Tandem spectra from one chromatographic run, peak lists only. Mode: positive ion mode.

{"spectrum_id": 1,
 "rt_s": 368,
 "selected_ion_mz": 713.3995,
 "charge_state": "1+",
 "msms": [[60.9568,3],[379.1852,100],[380.1906,19],[502.2990,4]]}

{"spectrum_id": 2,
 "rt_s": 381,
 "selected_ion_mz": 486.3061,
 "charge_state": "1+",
 "msms": [[57.0705,13],[74.0970,100],[75.1002,4],[80.9483,3],[90.9771,3],[217.7672,15],[303.3207,3],[427.0944,3]]}

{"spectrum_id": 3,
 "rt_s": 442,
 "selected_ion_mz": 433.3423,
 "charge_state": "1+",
 "msms": [[57.0705,10],[71.0860,4],[74.0970,100],[75.1005,4],[107.0862,2],[149.0234,2],[149.0961,28],[150.0996,4],[165.1273,5],[187.1122,2],[219.1687,3],[219.1931,4],[283.2048,4],[301.2154,6]]}

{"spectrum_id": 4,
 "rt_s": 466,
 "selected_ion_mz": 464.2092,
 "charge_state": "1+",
 "msms": [[57.0705,7],[74.0970,65],[191.1790,7],[295.0984,9],[311.1302,14],[343.1350,7],[345.1495,17],[363.1613,100],[364.1647,23],[365.1636,6],[381.1721,6],[423.1812,11],[441.1934,20],[442.1943,7]]}

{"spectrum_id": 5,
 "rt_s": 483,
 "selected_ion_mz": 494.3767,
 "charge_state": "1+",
 "msms": [[57.0705,11],[74.0970,100],[75.1003,4],[84.0782,15],[101.1047,8],[147.1096,49],[165.1203,21],[191.0994,46],[209.1102,55],[210.1127,4],[217.8762,5],[235.0891,9],[253.0992,4],[265.1718,6]]}

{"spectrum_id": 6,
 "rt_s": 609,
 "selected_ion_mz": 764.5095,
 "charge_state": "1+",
 "msms": [[57.0706,13],[74.0970,100],[75.1003,4],[105.0336,3],[136.0619,24],[697.4070,3]]}

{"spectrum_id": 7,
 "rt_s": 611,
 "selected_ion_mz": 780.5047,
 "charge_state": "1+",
 "msms": [[57.0705,14],[74.0970,100],[75.1003,4],[81.0705,3],[95.0861,5],[107.0856,3],[121.1014,3],[136.0619,28],[150.0770,5],[152.0568,5],[269.1872,3],[581.3656,3],[674.4178,7],[675.4220,4]]}

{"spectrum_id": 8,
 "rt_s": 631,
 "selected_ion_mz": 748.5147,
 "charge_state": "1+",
 "msms": [[57.0705,13],[74.0970,100],[267.1743,8],[283.1692,12],[295.1690,28],[415.2627,22],[416.2667,9],[475.2839,10],[477.2997,21],[478.3026,8],[515.3145,14],[555.3452,10],[597.3933,23],[598.3972,11]]}

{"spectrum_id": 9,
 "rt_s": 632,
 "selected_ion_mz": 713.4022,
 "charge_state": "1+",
 "msms": [[57.0706,6],[74.0970,52],[199.1118,8],[282.1606,6],[314.1870,8],[352.2019,6],[367.1880,15],[368.1903,4],[665.3806,27],[666.3838,14],[680.4045,100],[681.4080,58],[682.4098,14],[698.4178,4]]}

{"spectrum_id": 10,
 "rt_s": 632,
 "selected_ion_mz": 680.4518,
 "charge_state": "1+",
 "msms": [[57.0706,11],[74.0970,100],[75.1004,4],[95.0861,2],[109.1015,3],[149.0959,4],[217.1227,6],[269.1909,3],[312.3244,4],[313.1806,3],[352.2027,3],[367.1884,4],[665.3799,8],[666.3851,4]]}

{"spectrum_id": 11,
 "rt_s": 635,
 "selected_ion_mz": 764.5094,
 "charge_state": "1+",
 "msms": [[57.0706,12],[74.0970,100],[75.1004,7],[95.0858,4],[105.0333,3],[107.0858,2],[133.1012,2],[136.0619,33],[253.1939,2],[255.1738,3],[269.1896,4],[329.2115,4],[330.2165,3],[631.4677,3]]}

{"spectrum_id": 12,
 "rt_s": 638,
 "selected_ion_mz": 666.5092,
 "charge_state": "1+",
 "msms": [[57.0706,12],[74.0970,100],[75.1003,5],[109.1010,3],[145.1013,6],[253.1953,3],[264.1501,9],[277.2158,3],[297.1855,3],[299.2005,28],[300.2027,7],[317.2083,8],[357.2025,4],[373.2345,3]]}

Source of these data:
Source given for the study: environmental samples
MS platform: Q Exactive HF
Preparation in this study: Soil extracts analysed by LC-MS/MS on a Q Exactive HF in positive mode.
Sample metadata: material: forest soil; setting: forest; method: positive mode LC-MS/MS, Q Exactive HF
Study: Tuebingen Forest Soil Meta-Metabolome
Keywords: Soil, Meta-Metabolome
